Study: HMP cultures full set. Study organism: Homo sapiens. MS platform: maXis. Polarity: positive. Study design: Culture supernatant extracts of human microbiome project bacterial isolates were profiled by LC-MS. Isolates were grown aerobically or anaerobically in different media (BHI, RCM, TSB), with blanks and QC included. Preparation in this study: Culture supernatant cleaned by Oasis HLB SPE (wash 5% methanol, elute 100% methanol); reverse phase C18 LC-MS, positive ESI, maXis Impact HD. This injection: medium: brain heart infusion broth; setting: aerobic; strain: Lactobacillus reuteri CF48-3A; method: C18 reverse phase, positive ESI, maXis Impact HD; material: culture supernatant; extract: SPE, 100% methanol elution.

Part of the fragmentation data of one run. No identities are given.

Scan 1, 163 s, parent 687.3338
86.0968[1038]
120.0817[1332]
157.0974[829]
167.0798[1754]
171.0755[684]
184.1066[343]
185.0910[1202]
189.0876[1096]
207.1133[1225]
212.1021[1788]
217.0830[2771]
218.0869[425]
229.1544[9999]
230.1576[935]
235.1082[573]
288.1219[1257]
309.1471[615]
343.2010[605]
419.1596[354]
440.2506[3391]
441.2511[790]
516.2048[370]
534.2210[776]
535.2664[961]
570.7864[396]
619.2709[536]
678.8284[375]
685.3713[629]

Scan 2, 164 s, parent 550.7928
84.0472[536]
86.0974[492]
116.0705[1727]
119.0504[386]
120.0796[1124]
127.0846[434]
133.0594[738]
136.0745[3266]
155.0804[1640]
183.1489[497]
211.1464[540]
213.0857[1014]
217.1332[632]
229.1578[420]
230.1142[9999]
231.1146[1694]
232.1186[487]
235.1461[2023]
245.1272[1366]
252.1297[405]
261.1244[589]
263.1387[2215]
326.2127[405]
337.2231[1409]
360.1907[401]
365.2195[2282]
366.2183[396]
399.2061[608]

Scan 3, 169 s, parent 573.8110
86.0979[360]
98.0596[323]
102.0566[416]
132.0836[254]
171.1487[1452]
183.1511[316]
195.1067[416]
199.1438[931]
217.1348[366]
229.1482[310]
230.1161[285]
263.0935[267]
326.2104[348]
326.6507[416]
344.1811[316]
345.1867[316]
345.6977[267]
349.1716[292]
425.7035[354]
426.2174[969]
459.2280[273]
461.2809[329]
474.7445[9999]
475.2461[3742]
475.7458[807]
476.2406[435]
508.2444[565]
572.3030[1229]

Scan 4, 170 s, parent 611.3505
84.0433[625]
86.0975[2296]
87.0986[510]
101.0678[956]
120.0834[1428]
169.1317[1887]
181.1070[548]
197.1288[2768]
199.1099[625]
212.1412[804]
217.1355[701]
223.1291[548]
227.1023[510]
229.1561[1645]
235.9924[497]
242.1518[497]
245.1147[9999]
246.1166[1824]
295.1884[523]
296.2005[1442]
320.1807[510]
342.1860[1365]
356.1479[676]
395.2590[804]
395.8663[497]
450.1819[651]
472.2929[804]
583.3267[1786]

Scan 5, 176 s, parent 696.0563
84.0421[1551]
101.0633[1387]
155.1195[1352]
167.1170[1914]
198.1297[1089]
200.1387[3134]
207.0762[1089]
209.1116[1551]
245.1130[9999]
246.0690[1485]
246.1273[1716]
257.1148[1319]
294.1894[1352]
310.6917[1518]
313.1530[1452]
314.1791[1155]
326.1691[1650]
342.1808[1319]
346.1923[1155]
355.1624[1155]
360.1714[1518]
405.7119[1551]
427.2604[1551]
455.2583[2311]
456.2696[1319]
583.3171[2013]
670.8306[1122]
687.9659[1188]

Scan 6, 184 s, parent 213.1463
86.0955[1617]
96.0452[622]
116.0744[448]
118.9460[423]
125.9861[1219]
143.9960[1268]
149.1028[771]
153.0063[671]
158.0847[497]
167.1256[423]
183.1474[970]
192.1242[696]
213.1485[9999]

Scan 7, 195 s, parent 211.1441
86.0943[2333]
98.0368[622]
98.0586[715]
138.1294[249]
140.1449[264]
152.0721[560]
153.0644[435]
154.0768[404]
161.0446[389]
168.9528[187]
168.9783[451]
172.0312[451]
182.9931[233]
183.1500[1509]
186.9246[249]
211.1458[9999]

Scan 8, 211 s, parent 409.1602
105.0545[2214]
110.0714[487]
123.0600[608]
129.1035[487]
130.0163[584]
132.0080[487]
186.0146[535]
204.9465[511]
225.0376[584]
226.8757[851]
226.9166[560]
238.9816[487]
258.0989[632]
275.0869[730]
282.7574[413]
285.0102[511]
285.1083[535]
289.1110[389]
299.2208[560]
311.1294[535]
328.1873[316]
337.0659[511]
343.9665[487]
345.2510[365]
355.1447[681]
367.0621[389]
407.0475[389]
409.1656[9999]

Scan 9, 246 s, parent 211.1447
86.0964[618]
96.0778[618]
98.0561[1352]
99.9867[500]
138.1254[500]
140.1378[529]
140.9848[382]
153.0230[676]
153.8838[353]
155.8704[941]
164.9840[765]
183.1518[1030]
194.1177[912]
211.1458[9999]

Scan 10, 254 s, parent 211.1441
86.0936[1232]
88.9066[1138]
98.0678[1611]
110.0607[758]
131.0053[1232]
134.9406[806]
154.0708[995]
158.8992[1090]
167.1461[948]
177.0200[1279]
186.9798[1279]
207.0139[521]
208.1263[1991]
209.1200[853]
211.1458[9999]

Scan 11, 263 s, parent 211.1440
87.0995[840]
98.0603[1806]
118.9084[546]
140.9598[1135]
148.0842[882]
150.9154[756]
165.0026[840]
170.9618[966]
184.1531[882]
194.9080[546]
211.1457[9999]

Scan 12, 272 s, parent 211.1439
86.0964[1642]
98.0610[1493]
99.9860[895]
111.0650[1343]
113.0746[1094]
134.1067[1244]
138.1275[1642]
168.1402[1094]
175.0143[1094]
183.1488[1791]
211.1471[9999]

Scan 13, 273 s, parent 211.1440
84.9553[1637]
86.0977[1164]
87.0987[800]
97.9919[618]
99.9840[618]
114.0872[909]
115.0440[654]
135.9430[1164]
140.1383[545]
184.1519[836]
194.1189[473]
211.1457[9999]

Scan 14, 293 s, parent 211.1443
84.9609[875]
86.0986[1482]
98.0608[707]
109.0722[1044]
129.9776[875]
138.1304[1515]
144.0001[673]
168.1391[1313]
169.0741[640]
183.1433[572]
185.1120[707]
187.1170[741]
190.8547[943]
206.0744[505]
211.1405[9999]

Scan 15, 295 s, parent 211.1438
84.9623[952]
97.0264[779]
114.0974[779]
125.0988[1082]
125.9891[1039]
131.0080[1385]
131.9706[1082]
157.0775[866]
162.0043[606]
168.1384[693]
169.0966[1775]
183.1493[563]
211.1475[9999]

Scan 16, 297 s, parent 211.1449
86.0598[784]
86.0959[1849]
126.0570[1128]
138.1304[1034]
147.0020[533]
151.0365[502]
154.0733[533]
156.8922[533]
158.9692[1160]
183.1566[1411]
186.9733[784]
192.1042[564]
194.9864[659]
195.1755[659]
201.0115[752]
211.1454[9999]

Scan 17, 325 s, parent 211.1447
86.0954[923]
98.0511[846]
108.9119[769]
115.9614[807]
132.9829[1230]
154.0838[923]
161.0038[846]
180.9701[884]
185.1651[769]
211.1456[9999]

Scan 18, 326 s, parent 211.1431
86.0952[2088]
98.0585[1164]
151.0665[643]
155.1539[683]
166.1193[884]
168.9724[1004]
169.0696[923]
193.0579[843]
196.1245[1044]
197.1259[643]
211.1463[9999]

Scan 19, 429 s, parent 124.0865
115.9594[529]
124.0857[9999]

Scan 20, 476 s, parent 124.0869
83.0476[360]
84.0570[403]
124.0849[9999]

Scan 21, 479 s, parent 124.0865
83.0578[466]
124.0866[9999]

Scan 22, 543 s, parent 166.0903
103.0502[739]
107.0587[669]
107.0737[669]
120.0802[9999]
124.0614[774]
124.0848[2253]
125.0372[598]
125.0771[1866]
126.0661[774]
127.0467[1021]
132.0558[598]
149.0687[845]
150.0569[845]
150.1041[739]

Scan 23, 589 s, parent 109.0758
93.0005[1308]
109.0760[9999]

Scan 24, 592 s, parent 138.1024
84.0799[754]
138.1023[9999]

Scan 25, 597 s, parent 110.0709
109.0764[3044]
110.0704[9999]
